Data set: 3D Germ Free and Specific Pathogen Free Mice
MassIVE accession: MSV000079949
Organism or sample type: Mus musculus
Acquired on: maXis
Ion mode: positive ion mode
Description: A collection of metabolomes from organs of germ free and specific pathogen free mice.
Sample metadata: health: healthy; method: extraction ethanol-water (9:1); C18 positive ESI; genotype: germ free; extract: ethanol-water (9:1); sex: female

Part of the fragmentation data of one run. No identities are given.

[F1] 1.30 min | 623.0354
data = {151.1179: 66, 201.9633: 54, 269.0355: 65, 286.9870: 52, 287.0544: 58, 333.9245: 52, 350.0054: 57, 359.2474: 61, 364.9097: 56, 373.8496: 55, 395.9828: 46, 396.7704: 54, 412.8149: 52, 415.9709: 81, 422.3238: 64, 426.8252: 66, 437.7067: 76, 439.9178: 63, 457.9942: 74, 474.7309: 51, 476.9857: 89, 477.9978: 78, 537.0304: 46, 540.0173: 100, 540.9993: 72, 543.6703: 54, 558.0208: 46, 623.0338: 84}

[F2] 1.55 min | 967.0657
data = {200.1456: 8, 228.1066: 7, 364.4318: 7, 605.8829: 7, 625.9059: 7, 626.6323: 9, 629.6414: 13, 632.8827: 10, 644.0179: 9, 651.7541: 10, 721.7059: 8, 725.6362: 9, 750.8798: 11, 755.3585: 8, 785.6271: 8, 822.6534: 12, 828.7081: 13, 858.5508: 12, 871.5651: 7, 921.4847: 8, 922.0132: 100, 922.1848: 8, 923.0175: 25, 923.1086: 8, 923.7731: 8, 923.9981: 6, 924.1779: 9, 926.8085: 7}

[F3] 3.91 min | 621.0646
data = {84.0511: 44, 106.0526: 39, 129.1059: 82, 130.0532: 77, 133.0856: 39, 171.0798: 37, 184.0701: 39, 187.0817: 41, 187.1413: 34, 195.0849: 36, 195.1155: 100, 199.1174: 37, 244.8952: 36, 260.1440: 34, 300.1324: 37, 311.2148: 36, 327.2095: 34, 339.1682: 36, 339.8751: 36, 345.1431: 36, 396.7662: 35, 443.7449: 36, 473.2127: 35, 496.2433: 42, 525.9312: 38, 544.2172: 35, 561.5714: 42, 562.6884: 37}

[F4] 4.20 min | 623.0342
data = {101.0758: 81, 142.1078: 77, 157.0965: 81, 205.0798: 84, 216.1399: 75, 224.1815: 80, 230.1222: 79, 240.1310: 84, 275.1010: 81, 290.9221: 88, 295.1667: 79, 354.0502: 100, 355.9770: 79, 364.0026: 92, 412.9158: 92, 415.1525: 88, 425.2414: 85, 430.1951: 81, 435.7334: 76, 443.2343: 81, 457.1734: 81, 459.9999: 81, 501.1797: 95, 540.0026: 87, 540.6478: 79, 558.0045: 89, 559.0072: 77, 585.2368: 80}

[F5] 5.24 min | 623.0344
data = {102.0713: 100, 128.0795: 74, 177.1146: 75, 191.1485: 72, 203.0295: 74, 213.0898: 72, 217.0836: 75, 312.7806: 87, 345.2020: 80, 362.8844: 94, 397.2412: 68, 439.0839: 84, 448.9142: 81, 457.1773: 84, 471.0043: 74, 472.1612: 83, 472.2778: 70, 473.3022: 74, 475.2242: 100, 496.9118: 81, 522.0721: 74, 532.1122: 81, 540.0051: 81, 542.8682: 91, 561.1660: 78, 584.9719: 74, 587.7878: 68, 620.2283: 72}

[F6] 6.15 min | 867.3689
data = {208.0052: 3, 216.9698: 4, 221.1651: 4, 238.1551: 3, 265.1633: 3, 283.0676: 3, 302.8837: 5, 309.2441: 4, 332.6837: 4, 381.0247: 3, 406.1862: 4, 407.8465: 3, 416.9451: 4, 437.1885: 10, 451.1627: 3, 453.1676: 100, 454.1692: 19, 455.1692: 12, 473.0480: 4, 481.0714: 3, 506.9104: 4, 518.7764: 3, 520.9156: 3, 527.9624: 4, 572.0356: 3, 598.7407: 4, 769.3484: 4, 802.0424: 4}

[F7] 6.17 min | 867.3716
data = {124.0801: 4, 160.9970: 4, 265.0593: 3, 265.1726: 4, 309.1946: 4, 329.0277: 3, 360.0689: 4, 369.1670: 4, 397.1502: 4, 407.7253: 3, 437.1969: 11, 438.2002: 4, 447.2607: 4, 449.2935: 3, 450.3643: 4, 452.0364: 3, 453.1670: 100, 453.2260: 10, 454.1705: 40, 454.9996: 4, 455.1646: 15, 476.0914: 3, 506.2206: 4, 518.9069: 4, 553.0587: 3, 618.2202: 4, 647.0065: 3, 772.2057: 4}

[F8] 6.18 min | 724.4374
data = {137.0263: 6, 239.1311: 8, 245.1067: 6, 252.9422: 10, 282.1514: 7, 312.1974: 8, 344.1909: 7, 358.8667: 6, 369.8739: 10, 411.1684: 8, 413.0246: 8, 437.1493: 7, 437.1938: 100, 437.2781: 12, 438.1954: 61, 453.1650: 13, 480.9659: 8, 515.1102: 8, 543.1694: 11, 545.1912: 7, 548.8315: 7, 557.9593: 7, 567.1482: 7, 627.0790: 7, 632.1317: 8, 632.8665: 9, 634.9636: 7, 671.0457: 6}

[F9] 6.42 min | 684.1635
data = {129.1052: 23, 145.0158: 24, 323.0125: 22, 341.1957: 20, 344.1394: 21, 395.0576: 21, 401.2691: 19, 419.1556: 19, 441.7457: 21, 468.1661: 19, 519.1653: 34, 521.1428: 41, 522.1400: 39, 525.1520: 19, 562.4103: 22, 581.1421: 19, 593.1755: 19, 594.1702: 74, 595.1649: 62, 609.2875: 19, 613.1896: 44, 616.1810: 22, 640.1638: 23, 654.1719: 21, 655.1985: 33, 656.1722: 100, 657.1792: 25, 659.4796: 19}

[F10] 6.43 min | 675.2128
data = {133.0856: 5, 155.1023: 5, 195.1099: 4, 382.0882: 4, 437.2243: 5, 443.1506: 4, 451.2171: 4, 515.2865: 5, 521.1343: 10, 545.9855: 4, 557.1637: 6, 580.1314: 4, 594.1717: 9, 603.0427: 5, 614.1811: 11, 615.1835: 7, 615.3030: 4, 616.1750: 100, 616.3735: 5, 617.1799: 58, 618.1835: 15, 619.1765: 7, 627.1690: 6, 634.1880: 6, 655.1833: 4, 656.1620: 12, 657.1711: 5, 659.1835: 4}

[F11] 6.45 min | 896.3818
data = {264.1672: 7, 284.8797: 5, 333.0825: 6, 363.2523: 5, 367.2755: 6, 370.2453: 6, 413.1867: 7, 452.8318: 6, 477.2117: 5, 524.1507: 6, 529.1732: 6, 591.5924: 6, 614.1797: 8, 615.1841: 12, 616.1762: 100, 616.5170: 6, 616.6948: 9, 617.1783: 37, 618.1847: 15, 634.1747: 10, 635.1597: 6, 656.1702: 12, 657.1832: 8, 676.1386: 6, 714.0840: 5, 797.9771: 6, 839.0110: 6, 849.4593: 6}

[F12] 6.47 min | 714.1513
data = {133.0880: 7, 167.1226: 8, 215.0269: 6, 252.3011: 10, 262.0456: 8, 313.1467: 6, 325.2745: 8, 352.4119: 7, 375.1803: 7, 385.0627: 8, 398.7963: 7, 479.5550: 9, 487.2162: 6, 497.1828: 13, 502.8278: 6, 517.0751: 7, 566.5336: 6, 614.6329: 8, 615.1899: 13, 616.1776: 100, 616.2479: 12, 616.6354: 8, 616.9217: 6, 617.1757: 36, 618.1807: 7, 618.2456: 9, 618.7252: 6, 677.8711: 6}
